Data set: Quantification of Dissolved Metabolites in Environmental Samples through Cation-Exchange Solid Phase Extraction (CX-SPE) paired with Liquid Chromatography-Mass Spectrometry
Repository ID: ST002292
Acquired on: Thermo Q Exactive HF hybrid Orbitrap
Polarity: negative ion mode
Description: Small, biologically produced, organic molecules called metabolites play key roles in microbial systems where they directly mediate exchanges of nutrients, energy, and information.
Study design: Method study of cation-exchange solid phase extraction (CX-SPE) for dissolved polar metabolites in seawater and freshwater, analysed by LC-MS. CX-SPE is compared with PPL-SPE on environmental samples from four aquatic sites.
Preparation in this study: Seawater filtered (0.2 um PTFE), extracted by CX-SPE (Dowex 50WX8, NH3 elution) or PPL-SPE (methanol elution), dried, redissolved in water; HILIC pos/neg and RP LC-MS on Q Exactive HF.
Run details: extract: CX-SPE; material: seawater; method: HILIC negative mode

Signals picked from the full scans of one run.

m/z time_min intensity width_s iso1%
140.395 2.88 4.4e4 7 -
527.983 2.88 3.8e4 9 -
302.921 2.90 1.7e5 7 -
125.899 2.90 1.3e5 20 -
136.862 2.90 8.5e4 23 -
61.998 2.90 8.0e4 14 -
297.153 2.90 7.7e4 42 -
61.027 2.90 7.4e4 45 -
214.833 2.90 4.9e4 7 -
120.019 2.90 4.9e4 6 -
560.877 2.90 4.7e4 11 -
122.962 2.90 4.7e4 10 -
97.947 2.90 4.5e4 7 -
173.829 2.90 3.9e4 6 -
140.962 2.91 1.3e5 10 -
130.930 2.91 5.2e4 13 -
167.836 2.93 1.6e5 22 -
338.993 2.93 1.6e5 8 -
171.831 2.93 1.0e5 22 -
313.932 2.93 5.2e4 10 -
185.154 2.93 4.1e4 23 -
201.023 2.94 1.8e5 20 -
167.053 2.94 1.2e5 7 -
341.827 2.94 1.0e5 8 -
139.995 2.94 8.8e4 10 -
348.870 2.94 7.0e4 13 -
326.188 2.94 5.3e4 76 -
205.867 2.94 4.8e4 8 -
346.872 2.96 7.8e4 19 -
212.835 2.96 4.7e4 8 -
343.825 2.97 7.4e4 15 -
227.170 2.97 6.3e4 8 -
95.984 2.97 3.6e4 10 -
132.867 2.99 2.4e5 38 -
134.864 2.99 1.7e5 36 -
198.954 2.99 4.1e4 68 -
82.960 3.01 4.0e4 13 -
145.983 3.01 3.5e4 16 -
202.073 3.02 1.2e5 15 -
212.020 3.02 6.8e4 9 -
112.039 3.02 5.3e4 15 -
96.044 3.02 4.7e4 30 -
215.068 3.02 4.2e4 15 -
94.963 3.02 4.1e4 10 -
200.058 3.02 3.5e4 8 -
252.100 3.02 3.5e4 18 -
159.067 3.04 2.8e5 16 10
122.035 3.04 2.6e5 16 -
162.067 3.04 1.9e5 15 -
144.056 3.04 1.8e5 15 -
172.062 3.04 1.7e5 15 -
89.013 3.04 1.3e5 16 -
185.083 3.04 1.2e5 16 -
190.073 3.04 9.9e4 9 -
216.089 3.04 9.5e4 16 -
188.094 3.04 9.1e4 8 -
119.024 3.04 7.3e4 16 -
135.030 3.04 6.7e4 6 -
142.040 3.04 6.6e4 19 -
230.105 3.04 4.2e4 20 -
207.050 3.04 4.1e4 8 -
191.057 3.04 3.8e4 15 -
134.972 3.04 3.8e4 6 -
155.977 3.04 3.7e4 8 -
215.010 3.04 3.6e4 7 -
177.078 3.05 2.2e5 15 -
198.078 3.05 1.5e5 16 -
161.083 3.05 1.3e5 17 -
200.094 3.05 1.1e5 16 -
260.916 3.05 1.1e5 11 -
61.017 3.05 9.8e4 7 -
204.089 3.05 7.5e4 15 -
203.093 3.05 7.1e4 19 -
176.082 3.05 5.5e4 23 -
229.018 3.05 5.2e4 25 -
146.046 3.05 3.9e4 13 -
182.047 3.05 3.8e4 24 -
88.039 3.05 3.7e4 11 -
125.071 3.05 3.7e4 22 -
100.003 3.05 3.6e4 15 -
175.098 3.05 3.5e4 12 -
94.996 3.07 4.3e4 54 -
262.914 3.08 1.1e5 9 -
156.056 3.08 8.7e4 17 -
285.271 3.08 3.8e4 24 -
173.083 3.10 1.7e5 16 -
162.078 3.10 1.4e5 16 -
121.040 3.10 1.3e5 18 -
119.060 3.10 1.1e5 16 -
243.100 3.10 7.2e4 13 -
227.105 3.10 6.2e4 45 -
188.057 3.10 5.5e4 15 -
240.089 3.10 5.0e4 7 -
136.014 3.10 4.5e4 21 -
241.085 3.10 4.1e4 8 -
251.106 3.10 3.9e4 7 -
386.183 3.10 3.8e4 7 -
215.105 3.10 3.7e4 9 -
199.062 3.10 3.6e4 24 -
93.017 3.10 3.5e4 30 -
135.019 3.10 3.5e4 11 -
215.002 3.11 5.7e4 8 -
227.167 3.11 5.7e4 12 -
151.051 3.11 4.4e4 13 -
147.031 3.11 3.9e4 13 -
128.054 3.13 1.0e5 15 -
205.018 3.13 3.9e4 14 -
122.024 3.15 7.8e4 36 -
265.148 3.15 6.3e4 37 -
223.073 3.15 4.1e4 13 -
189.089 3.15 4.1e4 10 -
176.094 3.15 4.1e4 12 -
61.010 3.15 3.8e4 18 -
88.003 3.16 5.9e4 22 -
95.024 3.18 2.9e5 31 -
107.024 3.18 2.8e5 14 -
108.019 3.18 2.0e5 5 -
123.067 3.18 1.9e5 9 -
67.029 3.18 1.8e5 5 -
97.040 3.18 1.7e5 16 -
149.046 3.18 1.5e5 14 -
69.008 3.18 1.3e5 8 -
104.024 3.18 1.1e5 5 -
76.987 3.18 1.1e5 9 -
135.056 3.18 9.8e4 18 -
169.053 3.18 8.9e4 19 -
117.045 3.18 7.5e4 7 -
130.057 3.18 6.3e4 19 -
120.019 3.18 5.7e4 16 -
140.046 3.18 5.0e4 7 -
139.062 3.18 4.8e4 9 -
193.073 3.18 4.7e4 24 -
178.062 3.18 4.6e4 22 -
201.089 3.18 4.4e4 15 -
111.044 3.18 3.6e4 20 -
340.149 3.18 3.5e4 8 -
124.051 3.19 2.9e5 17 -
186.078 3.19 2.9e5 14 -
134.035 3.19 2.9e5 16 -
150.067 3.19 2.7e5 17 -
90.009 3.19 2.7e5 16 -
108.056 3.19 2.0e5 16 -
96.056 3.19 2.0e5 17 -
138.066 3.19 2.0e5 16 -
93.008 3.19 1.9e5 16 -
189.078 3.19 1.7e5 22 -
146.072 3.19 1.7e5 18 -
116.024 3.19 1.5e5 16 -
134.071 3.19 1.4e5 15 -
167.053 3.19 1.2e5 31 -
174.078 3.19 1.2e5 15 -
160.051 3.19 9.4e4 16 -
165.077 3.19 8.7e4 5 -
160.062 3.19 8.3e4 16 -
164.986 3.19 8.1e4 16 -
94.040 3.19 7.9e4 8 -
79.029 3.19 7.1e4 6 -
151.062 3.19 6.1e4 17 -
150.030 3.19 5.7e4 24 -
123.019 3.19 5.3e4 58 -
179.057 3.19 5.0e4 7 -
139.050 3.19 4.7e4 19 -
229.084 3.19 4.1e4 24 -
176.057 3.19 3.8e4 24 -
145.086 3.21 7.4e4 9 -
155.035 3.21 6.0e4 17 -
211.074 3.21 5.6e4 15 -
265.896 3.21 3.7e4 5 -
207.050 3.21 3.5e4 8 -
133.991 3.24 2.1e5 17 -
128.009 3.24 7.9e4 8 -
166.014 3.24 3.5e4 33 -
148.070 3.26 1.0e5 25 -
212.016 3.26 5.6e4 13 -
260.130 3.26 5.3e4 48 -
152.035 3.26 4.7e4 11 -
420.171 3.26 4.6e4 24 -
269.104 3.26 4.3e4 23 -
313.932 3.26 3.7e4 54 -
213.023 3.27 1.0e5 27 -
229.145 3.27 6.1e4 31 -
348.870 3.27 3.7e4 15 -
154.050 3.27 3.6e4 16 -
230.043 3.29 8.0e4 24 -
230.029 3.29 5.4e4 15 -
61.004 3.29 4.3e4 15 -
124.001 3.29 3.9e4 17 -
226.018 3.29 3.7e4 28 -
129.055 3.30 1.1e5 23 -
419.186 3.30 3.6e4 11 -
113.023 3.30 3.5e4 18 -
61.017 3.32 1.2e5 6 -
61.027 3.32 6.5e4 30 -
114.068 3.32 6.1e4 33 -
138.019 3.33 1.4e5 46 -
116.959 3.33 3.5e4 18 -
108.019 3.35 1.2e5 9 -
194.906 3.37 1.1e5 35 -
154.081 3.37 5.3e4 18 -
209.999 3.38 4.3e4 9 -
